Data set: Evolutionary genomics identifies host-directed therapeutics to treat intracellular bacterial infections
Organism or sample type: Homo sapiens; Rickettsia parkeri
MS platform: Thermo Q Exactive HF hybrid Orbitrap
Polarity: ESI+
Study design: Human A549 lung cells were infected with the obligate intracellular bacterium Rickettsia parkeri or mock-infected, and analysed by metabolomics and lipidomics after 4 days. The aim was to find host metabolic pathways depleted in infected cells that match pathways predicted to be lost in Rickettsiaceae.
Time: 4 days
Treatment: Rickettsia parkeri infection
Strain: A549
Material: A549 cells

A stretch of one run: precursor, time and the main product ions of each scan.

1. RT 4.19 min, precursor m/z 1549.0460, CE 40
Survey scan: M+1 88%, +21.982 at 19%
<peaks>
125.0002 21
184.0736 100
728.5236 26
</peaks>

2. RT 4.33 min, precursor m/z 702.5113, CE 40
<peaks>
60.0817 7
71.0738 3
86.0972 30
87.1004 4
98.9848 3
104.1076 3
125.0002 23
184.0736 100
185.0770 14
</peaks>

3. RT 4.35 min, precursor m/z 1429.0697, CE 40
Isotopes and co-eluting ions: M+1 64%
<peaks>
98.9848 5
104.1075 3
125.0002 19
184.0737 100
678.5081 2
679.5087 2
701.5629 6
728.5235 9
1429.0729 8
</peaks>

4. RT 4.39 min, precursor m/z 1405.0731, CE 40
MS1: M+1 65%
<peaks>
98.9848 5
104.1077 2
125.0002 19
184.0736 100
701.5613 7
704.5241 11
887.5880 2
1405.0769 7
</peaks>

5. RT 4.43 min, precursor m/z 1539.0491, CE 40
<peaks>
125.0002 21
184.0737 100
185.0770 7
704.5238 18
705.5270 17
</peaks>

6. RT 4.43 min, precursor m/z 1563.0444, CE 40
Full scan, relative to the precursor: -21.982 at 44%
<peaks>
125.0002 18
184.0736 100
704.5237 31
</peaks>

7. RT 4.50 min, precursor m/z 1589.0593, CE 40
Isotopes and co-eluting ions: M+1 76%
<peaks>
125.0001 20
184.0736 100
704.5234 31
</peaks>

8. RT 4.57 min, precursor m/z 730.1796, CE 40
<peaks>
60.0817 5
71.0738 2
86.0972 23
98.9849 2
125.0002 15
184.0736 100
</peaks>

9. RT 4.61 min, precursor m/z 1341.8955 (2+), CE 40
<peaks>
184.1528 19
199.1808 38
211.1443 100
227.1758 29
228.1345 35
242.1500 30
310.2126 48
311.2126 18
341.2184 18
355.2339 19
381.2484 21
537.3333 18
559.3593 23
763.5088 24
862.5797 24
933.6152 26
934.6163 24
1104.7224 20
1202.7872 21
1203.7950 23
1252.8356 26
1253.8400 36
1429.9673 19
1579.0848 21
1749.1796 39
1750.1768 22
1820.2256 22
1919.2889 22
</peaks>

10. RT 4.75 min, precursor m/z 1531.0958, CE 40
<peaks>
125.0002 21
184.0736 100
756.5549 29
</peaks>

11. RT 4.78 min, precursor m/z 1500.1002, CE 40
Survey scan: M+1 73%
<peaks>
104.1076 2
125.0002 21
184.0736 100
718.5393 4
744.5551 12
756.5546 11
782.5703 4
1500.1021 12
</peaks>

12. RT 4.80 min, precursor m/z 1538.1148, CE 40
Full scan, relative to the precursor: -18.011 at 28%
<peaks>
125.0001 22
184.0735 100
756.5545 15
782.5703 16
1538.1180 10
</peaks>

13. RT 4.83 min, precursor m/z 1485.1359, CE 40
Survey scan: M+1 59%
<peaks>
104.1076 2
125.0001 19
184.0735 100
703.5751 7
782.5702 12
965.6371 2
1485.1390 5
</peaks>

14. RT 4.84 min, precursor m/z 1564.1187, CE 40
<peaks>
125.0001 17
184.0735 100
703.5752 9
</peaks>

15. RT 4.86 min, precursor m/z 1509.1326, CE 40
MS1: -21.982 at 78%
<peaks>
104.1076 3
125.0001 20
184.0735 100
703.5753 8
806.5705 13
989.6359 2
1509.1376 5
</peaks>

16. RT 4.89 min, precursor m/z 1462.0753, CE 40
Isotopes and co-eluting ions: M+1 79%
<peaks>
104.1075 2
125.0001 22
184.0734 100
185.0766 3
706.5384 14
756.5543 14
1462.0886 13
</peaks>

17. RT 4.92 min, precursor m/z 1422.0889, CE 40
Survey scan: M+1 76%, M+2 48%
<peaks>
98.9848 5
104.1076 2
125.0001 21
184.0735 100
185.0769 2
706.5391 11
707.5429 2
716.5596 18
1422.0914 12
</peaks>

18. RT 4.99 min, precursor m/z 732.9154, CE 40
<peaks>
60.0817 4
71.0738 2
86.0972 22
98.9848 2
125.0002 14
184.0736 100
</peaks>

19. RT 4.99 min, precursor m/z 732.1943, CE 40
<peaks>
60.0817 5
86.0972 22
125.0002 14
184.0736 100
</peaks>

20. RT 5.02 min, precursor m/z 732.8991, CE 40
<peaks>
60.0817 6
71.0738 3
86.0972 26
98.9849 3
125.0002 18
184.0736 100
</peaks>

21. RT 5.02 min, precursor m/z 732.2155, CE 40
<peaks>
60.0817 4
71.0738 2
86.0972 20
125.0002 12
184.0736 100
</peaks>

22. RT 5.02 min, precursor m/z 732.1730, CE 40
<peaks>
60.0817 6
71.0738 3
86.0972 28
98.9847 3
125.0002 20
184.0736 100
</peaks>

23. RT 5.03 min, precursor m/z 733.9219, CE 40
<peaks>
60.0817 7
71.0738 3
86.0972 30
87.1005 4
98.9848 3
125.0002 21
184.0737 100
185.0771 15
</peaks>

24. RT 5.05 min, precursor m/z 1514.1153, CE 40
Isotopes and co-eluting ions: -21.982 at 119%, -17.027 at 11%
<peaks>
104.1075 2
125.0000 20
184.0734 100
732.5541 17
782.5696 17
1514.1173 12
</peaks>

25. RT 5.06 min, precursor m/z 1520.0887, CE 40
<peaks>
125.0002 22
184.0736 100
185.0769 8
732.5547 6
733.5582 6
758.5706 14
759.5735 15
</peaks>

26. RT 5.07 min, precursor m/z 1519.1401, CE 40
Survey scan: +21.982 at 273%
<peaks>
125.0001 23
184.0734 100
185.0768 16
186.0778 6
758.5702 8
759.5731 14
760.5760 14
761.5790 6
1519.1422 18
</peaks>

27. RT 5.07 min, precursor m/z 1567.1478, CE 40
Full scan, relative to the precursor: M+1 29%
<peaks>
125.0001 22
184.0735 100
185.0769 7
758.5704 9
759.5730 8
808.5855 8
809.5892 9
1567.1510 15
</peaks>

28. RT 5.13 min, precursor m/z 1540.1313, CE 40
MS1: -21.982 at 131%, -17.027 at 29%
<peaks>
125.0001 22
184.0735 100
185.0767 6
732.5544 9
733.5576 8
808.5856 8
809.5890 9
</peaks>

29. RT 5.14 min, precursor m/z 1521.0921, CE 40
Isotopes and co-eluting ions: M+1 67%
<peaks>
125.0001 22
184.0735 100
185.0769 8
732.5547 9
733.5582 7
758.5707 11
759.5734 13
</peaks>

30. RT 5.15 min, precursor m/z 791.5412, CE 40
<peaks>
55.0551 3
60.0817 6
67.0551 5
69.0707 3
71.0738 4
79.0550 4
81.0707 4
86.0972 31
87.1005 3
91.0549 4
93.0705 3
95.0862 3
98.9848 3
125.0002 23
184.0736 100
185.0771 13
650.5240 11
</peaks>
